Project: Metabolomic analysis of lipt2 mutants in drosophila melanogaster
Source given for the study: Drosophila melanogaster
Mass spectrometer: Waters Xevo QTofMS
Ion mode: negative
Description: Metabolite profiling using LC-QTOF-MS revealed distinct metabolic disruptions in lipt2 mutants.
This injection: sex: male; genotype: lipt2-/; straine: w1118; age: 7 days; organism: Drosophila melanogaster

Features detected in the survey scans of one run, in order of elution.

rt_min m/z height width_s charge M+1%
15.41 585.477 2.1e1 6 - -
15.41 421.161 1.4e1 6 - -
15.41 128.033 1.1e1 8 - -
15.43 400.151 1.7e1 3 - -
15.43 674.402 1.3e1 8 - -
15.44 614.521 2.7e1 4 - -
15.44 339.206 2.6e1 2 - -
15.44 727.558 2.1e1 8 - -
15.44 627.536 2.0e1 5 - -
15.44 891.566 2.0e1 8 - -
15.44 87.008 8.2e0 10 - -
15.44 97.966 8.1e0 6 - -
15.44 121.032 7.1e0 5 - -
15.44 96.969 6.1e0 8 - -
15.46 61.990 1.2e1 16 - -
15.46 288.987 6.1e0 8 - -
15.47 83.024 6.1e0 9 - -
15.48 91.004 1.7e1 15 - -
15.48 215.029 1.2e1 4 - -
15.48 431.327 9.1e0 6 - -
15.49 198.858 1.4e1 7 - -
15.49 727.527 1.3e1 5 - -
15.49 116.929 1.2e1 7 - -
15.51 231.872 2.5e1 6 - -
15.53 295.265 2.7e1 8 - -
15.53 155.864 1.6e1 4 - -
15.54 227.198 1.4e1 7 - -
15.54 87.045 6.1e0 4 - -
15.54 108.901 5.1e0 4 - -
15.54 963.610 5.1e0 5 - -
15.55 182.992 1.1e1 5 - -
15.55 721.452 9.9e0 6 - -
15.55 117.017 6.1e0 6 - -
15.56 405.307 2.6e1 7 - -
15.56 92.927 1.2e1 8 - -
15.56 616.534 8.1e0 6 - -
15.56 109.040 6.1e0 3 - -
15.56 143.112 5.1e0 6 - -
15.56 85.027 3.0e0 6 - -
15.57 153.869 2.4e1 13 - -
15.57 152.877 1.3e1 6 - -
15.57 197.003 1.0e1 6 - -
15.57 133.012 1.0e1 10 - -
15.57 284.422 8.1e0 5 - -
15.57 323.230 7.6e0 6 - -
15.58 726.556 1.3e1 4 - -
15.58 74.941 1.0e1 6 - -
15.58 162.912 5.1e0 6 - -
15.58 359.193 4.1e0 6 - -
15.60 321.236 2.9e1 6 - -
15.60 351.251 2.6e1 6 - -
15.60 779.465 2.6e1 6 - -
15.60 219.045 2.3e1 6 - -
15.60 155.868 2.1e1 11 - -
15.60 589.521 1.5e1 6 - -
15.60 307.228 1.5e1 5 - -
15.60 101.026 7.1e0 6 - -
15.61 201.857 2.7e1 7 - -
15.61 892.554 1.3e1 8 - -
15.61 112.039 1.0e1 6 - -
15.62 161.915 1.8e1 6 - -
15.62 481.330 1.3e1 5 - -
15.62 83.027 8.1e0 13 - -
15.62 218.052 4.1e0 6 - -
15.63 797.591 2.6e1 7 - -
15.63 909.667 1.0e1 6 - -
15.63 829.485 8.2e0 4 - -
15.63 562.292 5.1e0 6 - -
15.63 145.016 4.1e0 4 - -
15.64 128.036 1.1e1 5 - -
15.64 96.965 7.1e0 5 - -
15.65 816.531 2.4e1 10 - -
15.65 827.539 1.8e1 8 - -
15.65 746.450 1.2e1 10 - -
15.67 840.590 1.5e1 6 - -
15.67 198.862 1.5e1 15 - -
15.67 253.224 1.2e1 6 - -
15.67 116.928 1.1e1 12 - -
15.67 190.017 7.1e0 6 - -
15.67 868.680 4.3e0 6 - -
15.68 231.869 3.0e1 12 - -
15.68 870.609 8.6e0 8 - -
15.68 296.075 6.6e0 4 - -
15.68 406.303 6.1e0 8 - -
15.69 855.504 2.6e1 5 - -
15.69 199.171 2.3e1 9 - -
15.69 559.296 1.2e1 3 - -
15.69 439.287 5.2e0 6 - -
15.69 96.969 5.1e0 10 - -
15.69 174.934 5.1e0 6 - -
15.70 279.235 2.9e1 4 - -
15.70 137.894 1.0e1 5 - -
15.70 945.596 4.1e0 3 - -
15.71 199.166 1.4e1 11 - -
15.72 229.018 1.8e1 6 - -
15.72 181.073 1.6e1 5 - -
15.72 987.660 8.1e0 6 - -
15.74 133.011 9.4e0 6 - -
15.74 202.861 8.9e0 6 - -
15.74 738.510 8.1e0 5 - -
15.74 61.991 7.1e0 9 - -
15.74 288.983 6.1e0 5 - -
15.75 229.022 1.6e1 6 - -
15.75 841.588 1.0e1 10 - -
15.75 60.018 3.0e0 13 - -
15.76 137.032 1.4e1 7 - -
15.76 232.871 1.1e1 6 - -
15.77 105.017 7.1e0 6 - -
15.78 790.554 1.6e1 10 - -
15.78 94.926 1.0e1 13 - -
15.79 227.205 8.1e0 6 - -
15.79 179.053 5.1e0 4 - -
15.81 797.579 2.2e1 4 - -
15.81 91.003 1.2e1 7 - -
15.82 777.543 1.9e1 5 - -
15.82 87.009 1.1e1 6 - -
15.82 156.992 3.6e0 5 - -
15.83 202.093 1.5e1 4 - -
15.83 766.517 1.3e1 12 - -
15.83 137.893 1.3e1 10 - -
15.83 253.215 1.1e1 8 - -
15.83 491.360 9.1e0 13 - -
15.83 768.507 7.6e0 7 - -
15.83 109.042 5.1e0 10 - -
15.83 755.533 4.1e0 6 - -
15.84 911.677 6.1e0 11 - -
15.84 112.037 5.1e0 6 - -
15.85 99.928 5.1e0 18 - -
15.86 381.263 2.1e1 7 - -
15.86 307.225 1.6e1 7 - -
15.86 190.012 6.1e0 14 - -
15.88 201.859 2.7e1 15 - -
15.88 202.858 1.0e1 5 - -
15.89 119.039 1.4e1 6 - -
15.89 716.523 1.3e1 5 - -
15.89 560.311 4.1e0 6 - -
15.90 495.311 2.3e1 8 - -
15.90 123.014 5.9e0 6 - -
15.90 83.024 5.1e0 6 - -
15.91 381.255 2.6e1 6 - -
15.91 776.548 2.4e1 6 - -
15.92 161.913 2.1e1 17 - -
15.92 115.004 1.1e1 16 - -
15.92 669.473 7.1e0 5 - -
15.95 72.944 2.8e1 26 - -
15.95 135.897 2.3e1 8 - -
15.95 231.873 2.2e1 22 - -
15.95 228.876 1.6e1 7 - -
15.95 449.317 6.3e0 6 - -
15.96 179.058 5.1e0 6 - -
15.96 132.037 4.1e0 5 - -
15.97 154.868 7.1e0 8 - -
15.98 197.002 1.1e1 4 - -
15.98 909.677 8.1e0 5 - -
15.99 91.005 2.0e1 14 - -
15.99 87.047 7.1e0 5 - -
16.00 126.999 2.9e1 11 - -
16.00 229.020 2.3e1 5 - -
16.00 181.070 1.6e1 13 - -
16.00 716.516 1.2e1 6 - -
16.03 816.557 1.9e1 4 - -
16.03 198.861 1.3e1 11 - -
16.03 219.040 1.2e1 9 - -
16.03 573.479 5.8e0 5 - -
16.04 132.898 1.6e1 6 - -
16.04 182.980 1.2e1 3 - -
16.04 135.042 3.6e0 5 - -
16.05 105.020 9.1e0 7 - -
16.05 74.940 8.1e0 4 - -
16.06 72.944 2.8e1 26 - -
16.06 792.528 1.7e1 9 - -
16.06 253.217 1.4e1 8 - -
16.06 202.857 1.1e1 15 - -
16.07 135.896 2.5e1 7 - -
16.09 92.931 1.2e1 7 - -
16.09 129.061 3.0e0 6 - -
16.10 119.031 1.7e1 6 - -
16.10 280.239 9.1e0 9 - -
16.10 557.447 7.4e0 7 - -
16.10 171.942 7.0e0 7 - -
16.11 228.868 1.2e1 5 - -
16.12 200.099 2.0e1 10 - -
16.12 867.635 1.8e1 11 - -
16.12 571.451 8.1e0 5 - -
16.14 280.225 9.1e0 6 - -
16.16 137.032 1.2e1 4 - -
16.16 99.929 7.2e0 6 - -
16.16 129.015 5.2e0 6 - -
16.17 117.017 7.1e0 8 - -
16.18 201.859 2.6e1 21 - -
16.18 102.934 2.4e1 18 - -
16.18 133.012 1.8e1 13 - -
16.18 892.564 1.4e1 12 - -
16.18 137.896 1.2e1 4 - -
16.18 92.927 1.1e1 6 - -
16.19 336.327 1.2e1 4 - -
16.19 987.659 1.1e1 8 - -
16.19 105.017 8.1e0 6 - -
16.20 227.199 8.1e0 4 - -
16.20 87.048 5.1e0 5 - -
16.21 741.519 2.6e1 11 - -
16.21 135.893 2.3e1 10 - -
16.23 116.928 8.8e0 6 - -
16.24 202.093 1.2e1 6 - -
16.24 87.007 7.8e0 11 - -
16.25 197.007 1.2e1 16 - -
16.26 229.018 1.9e1 12 - -
16.26 119.037 1.3e1 3 - -
16.26 947.608 8.1e0 5 - -
16.26 143.106 5.2e0 8 - -
16.27 632.364 4.1e0 5 - -
16.28 830.551 8.4e0 3 - -
16.28 340.325 6.1e0 6 - -
16.30 797.589 2.7e1 15 - -
16.30 861.538 1.7e1 8 - -
16.31 828.568 3.0e1 7 - -
16.32 102.958 1.2e1 6 - -
16.33 945.599 1.1e1 3 - -
16.33 597.462 8.1e0 6 - -
16.33 182.987 6.7e0 9 - -
16.34 231.864 2.6e1 9 - -
16.34 340.336 8.1e0 3 - -
16.35 102.931 2.0e1 6 - -
16.35 365.348 1.3e1 9 - -
16.37 137.033 1.0e1 11 - -
16.38 87.010 4.1e0 8 - -
16.39 141.015 2.8e1 48 - -
16.39 199.171 1.3e1 5 - -
16.39 227.199 8.1e0 6 - -
16.40 91.004 2.2e1 23 - -
16.40 451.352 5.1e0 4 - -
16.41 281.248 2.9e1 11 - -
16.41 92.927 1.3e1 7 - -
16.41 94.924 1.2e1 14 - -
16.41 843.588 1.1e1 12 - -
16.41 105.021 1.0e1 16 - -
16.42 231.867 2.2e1 6 - -
16.42 307.228 1.9e1 10 - -
16.42 153.866 1.2e1 6 - -
16.42 117.020 7.1e0 11 - -
16.42 128.034 5.1e0 6 - -
16.42 87.046 5.1e0 4 - -
16.44 867.645 9.3e0 8 - -
16.44 61.989 7.1e0 10 - -
16.46 798.608 1.5e1 3 - -
16.46 181.077 1.4e1 8 - -
16.46 101.064 6.1e0 6 - -
16.46 90.032 5.6e0 7 - -
16.47 893.567 1.5e1 7 - -
16.47 311.292 5.0e0 6 - -
16.48 281.254 2.2e1 8 - -
16.48 892.585 2.2e1 7 - -
16.48 828.568 1.9e1 7 - -
16.48 253.222 1.2e1 8 - -
16.48 802.521 1.2e1 6 - -
16.48 945.615 1.1e1 6 - -
16.48 909.660 1.0e1 8 - -
16.48 296.070 6.1e0 6 - -
16.48 870.654 5.6e0 7 - -
16.49 200.095 2.0e1 7 - -
16.49 307.224 1.9e1 9 - -
16.49 220.081 9.3e0 6 - -
16.49 215.020 9.1e0 5 - -
16.49 483.327 7.1e0 3 - -
16.51 116.929 1.2e1 22 - -
16.51 280.232 9.1e0 12 - -
16.51 392.056 3.0e0 10 - -
16.52 132.945 2.7e1 9 - -
16.53 201.857 2.6e1 8 - -
16.53 229.024 1.6e1 8 - -
16.53 728.558 1.3e1 13 - -
16.53 199.166 1.3e1 8 - -
16.53 391.290 9.1e0 5 - -
16.54 687.538 2.1e1 6 - -
16.54 119.035 1.6e1 15 - -
16.54 115.924 9.1e0 15 - -
16.54 714.521 6.1e0 5 - -
16.55 740.531 1.3e1 4 - -
16.55 121.028 5.6e0 8 - -
16.56 910.690 1.0e1 7 - -
16.58 867.630 1.6e1 8 - -
16.58 137.040 1.4e1 4 - -
16.59 229.019 2.1e1 11 - -
16.59 214.931 3.3e0 5 - -
16.60 675.397 6.1e0 8 - -
16.62 909.671 1.2e1 8 - -
16.62 829.574 9.8e0 7 - -
16.62 155.867 8.1e0 7 - -
16.62 87.010 8.1e0 2 - -
16.63 132.943 2.8e1 25 - -
16.63 141.017 2.7e1 15 - -
16.63 284.269 2.5e1 8 - -
16.65 279.229 3.0e1 22 - -
16.65 891.577 2.7e1 6 1 74
16.66 796.599 2.7e1 20 - -
16.67 72.946 2.2e1 9 - -
16.67 102.935 1.9e1 8 - -
16.67 202.096 1.1e1 8 - -
16.67 964.606 8.1e0 6 - -
16.67 947.614 8.1e0 9 - -
16.67 90.029 8.0e0 4 - -
16.67 117.016 4.9e0 7 - -
16.68 797.585 2.6e1 11 - -
16.68 219.043 1.3e1 15 - -
16.69 281.249 1.8e1 6 - -
16.69 181.069 1.5e1 13 - -
16.69 631.489 1.4e1 5 - -
16.69 987.652 9.2e0 8 - -
16.69 74.939 8.1e0 5 - -
16.69 309.022 4.1e0 4 - -
16.70 229.014 1.4e1 6 - -
16.72 497.312 1.1e1 6 - -
16.72 600.471 5.1e0 7 - -
16.72 61.986 5.1e0 17 - -
16.73 495.309 2.5e1 6 - -
16.73 391.290 8.4e0 9 - -
16.73 695.462 6.1e0 6 - -
16.73 673.404 5.1e0 6 - -
16.74 161.913 2.1e1 28 - -
16.74 496.302 1.6e1 4 - -
16.74 135.894 1.5e1 16 - -
16.74 102.957 1.1e1 6 - -
16.74 94.925 7.9e0 8 - -
16.74 83.022 7.1e0 4 - -
16.74 109.042 4.4e0 6 - -
16.75 284.265 2.2e1 7 - -
16.75 87.008 8.1e0 8 - -
16.75 133.008 5.3e0 6 - -
16.76 307.230 1.7e1 9 - -
16.76 202.857 1.6e1 15 - -
16.76 92.930 1.6e1 13 - -
16.76 770.390 5.1e0 5 - -
16.77 867.642 1.7e1 9 - -
16.77 228.872 1.4e1 6 - -
16.77 774.483 1.2e1 6 - -
16.77 910.688 9.1e0 6 - -
16.77 988.664 8.8e0 6 - -
16.77 232.871 8.1e0 8 - -
16.77 87.043 5.1e0 8 - -
16.77 989.635 4.9e0 5 - -
16.79 182.985 8.7e0 5 - -
16.80 229.018 2.2e1 6 - -
16.80 893.561 1.4e1 6 - -
16.80 199.169 1.4e1 8 - -
16.80 822.597 6.6e0 3 - -
16.81 91.005 1.9e1 18 - -
16.81 212.972 8.5e0 4 - -
16.82 231.865 2.6e1 10 - -
16.82 987.672 7.1e0 12 - -
16.83 201.857 2.9e1 5 - -
16.84 329.271 6.1e0 5 - -
16.84 895.548 4.3e0 8 - -
16.86 161.910 1.8e1 6 - -
16.87 491.366 1.1e1 7 - -
16.88 98.940 2.5e1 18 - -
16.88 873.548 5.9e0 6 - -
16.88 188.908 3.0e0 5 - -
16.89 150.889 1.5e1 9 - -
16.89 161.914 1.4e1 6 - -
16.89 481.328 8.1e0 6 - -
16.90 87.013 1.0e1 10 - -
16.90 197.007 8.6e0 7 - -
16.90 75.007 5.1e0 6 - -
16.91 284.262 2.7e1 13 - -
16.91 157.122 6.1e0 4 - -
16.93 137.033 1.3e1 7 - -
16.93 152.886 1.2e1 7 - -
16.94 256.239 1.7e1 3 - -
16.94 869.629 1.2e1 10 - -
16.94 146.040 8.4e0 7 - -
16.95 742.542 1.5e1 6 - -
16.95 748.514 1.1e1 5 - -
16.95 133.012 9.1e0 6 - -
16.97 742.528 2.0e1 8 - -
16.98 119.036 2.8e1 10 - -
17.01 182.078 1.0e1 6 - -
17.01 227.205 1.0e1 7 - -
17.02 125.042 2.6e1 4 - -
17.02 99.006 1.5e1 7 - -
17.02 113.994 4.1e0 6 - -
17.05 670.871 1.2e1 4 - -
17.05 880.850 1.2e1 4 - -
17.07 354.940 1.2e1 4 - -
17.07 604.859 4.9e0 3 - -
17.09 173.101 1.8e1 3 - -
17.09 131.079 6.1e0 6 - -
17.10 172.996 2.3e1 4 - -
17.10 412.953 1.9e1 6 - -
17.10 638.933 6.9e0 3 - -
17.11 540.947 1.8e1 7 - -
17.12 192.959 2.3e1 8 - -
17.12 600.968 2.0e1 3 - -
17.12 490.935 1.7e1 4 - -
17.14 602.928 2.8e1 6 - -
17.14 542.916 2.2e1 6 - -
17.16 400.953 1.5e1 6 - -
17.16 402.954 1.2e1 6 - -
17.17 388.939 1.4e1 6 - -
17.17 144.977 1.0e1 4 - -
17.18 154.927 7.1e0 6 - -
